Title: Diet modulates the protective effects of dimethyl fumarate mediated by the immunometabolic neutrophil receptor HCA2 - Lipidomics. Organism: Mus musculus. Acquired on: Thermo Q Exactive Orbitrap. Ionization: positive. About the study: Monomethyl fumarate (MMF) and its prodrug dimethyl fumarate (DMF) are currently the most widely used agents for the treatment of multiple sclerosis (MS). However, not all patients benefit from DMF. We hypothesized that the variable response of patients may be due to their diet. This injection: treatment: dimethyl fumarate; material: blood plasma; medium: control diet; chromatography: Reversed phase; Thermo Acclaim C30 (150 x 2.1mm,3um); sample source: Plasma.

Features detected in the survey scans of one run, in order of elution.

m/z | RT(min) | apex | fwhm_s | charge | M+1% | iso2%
1046.813 | 19.64 | 1.1e6 | 18 | 1 | 86 | -
1197.674 | 19.64 | 9.6e5 | 31 | - | - | -
1814.439 | 19.64 | 5.2e5 | 7 | - | - | -
903.743 | 19.69 | 7.4e6 | 12 | - | - | -
792.706 | 19.69 | 2.2e6 | 15 | 1 | 69 | -
921.676 | 19.69 | 2.0e6 | 11 | - | - | -
920.846 | 19.69 | 1.4e6 | 12 | - | - | -
1501.408 | 19.69 | 8.9e5 | 11 | - | - | -
797.661 | 19.69 | 7.3e5 | 15 | 1 | 62 | -
521.455 | 19.69 | 4.8e5 | 10 | - | - | -
1879.477 | 19.73 | 9.3e6 | 13 | - | - | -
991.713 | 19.73 | 7.2e6 | 14 | 1 | 67 | -
1802.442 | 19.73 | 4.6e6 | 21 | 1 | 134 | -
1752.424 | 19.73 | 4.1e6 | 14 | 1 | 128 | -
958.785 | 19.73 | 2.7e6 | 23 | 1 | 70 | -
1928.488 | 19.73 | 2.7e6 | 11 | 1 | 129 | 97
1873.520 | 19.73 | 2.7e6 | 14 | 1 | 126 | -
863.690 | 19.73 | 2.6e6 | 11 | - | - | -
971.708 | 19.73 | 1.9e6 | 14 | - | - | -
1797.486 | 19.73 | 1.7e6 | 18 | 1 | 132 | -
885.670 | 19.73 | 1.6e6 | 11 | - | - | -
547.471 | 19.78 | 3.8e6 | 14 | 1 | 46 | -
1012.807 | 19.78 | 3.2e6 | 14 | 1 | 78 | 28
891.683 | 19.78 | 2.9e6 | 26 | 1 | 77 | -
621.487 | 19.78 | 2.1e6 | 18 | - | - | -
912.776 | 19.78 | 1.9e6 | 24 | - | - | -
1011.809 | 19.78 | 1.9e6 | 8 | - | - | -
786.599 | 19.78 | 1.9e6 | 11 | 1 | 39 | -
1702.409 | 19.78 | 1.7e6 | 11 | 1 | 108 | -
971.892 | 19.78 | 1.7e6 | 13 | - | - | -
1043.727 | 19.78 | 1.6e6 | 11 | 1 | 64 | -
827.713 | 19.78 | 1.6e6 | 14 | 1 | 49 | -
1848.510 | 19.78 | 1.6e6 | 18 | - | - | -
622.490 | 19.78 | 1.5e6 | 11 | - | - | -
671.501 | 19.78 | 1.3e6 | 11 | - | - | -
1899.529 | 19.78 | 1.2e6 | 15 | 1 | 98 | -
1747.470 | 19.78 | 1.1e6 | 16 | 1 | 128 | -
813.685 | 19.78 | 1.1e6 | 16 | - | - | -
1726.412 | 19.78 | 8.2e5 | 18 | 1 | 134 | -
1079.672 | 19.78 | 6.5e5 | 21 | - | - | -
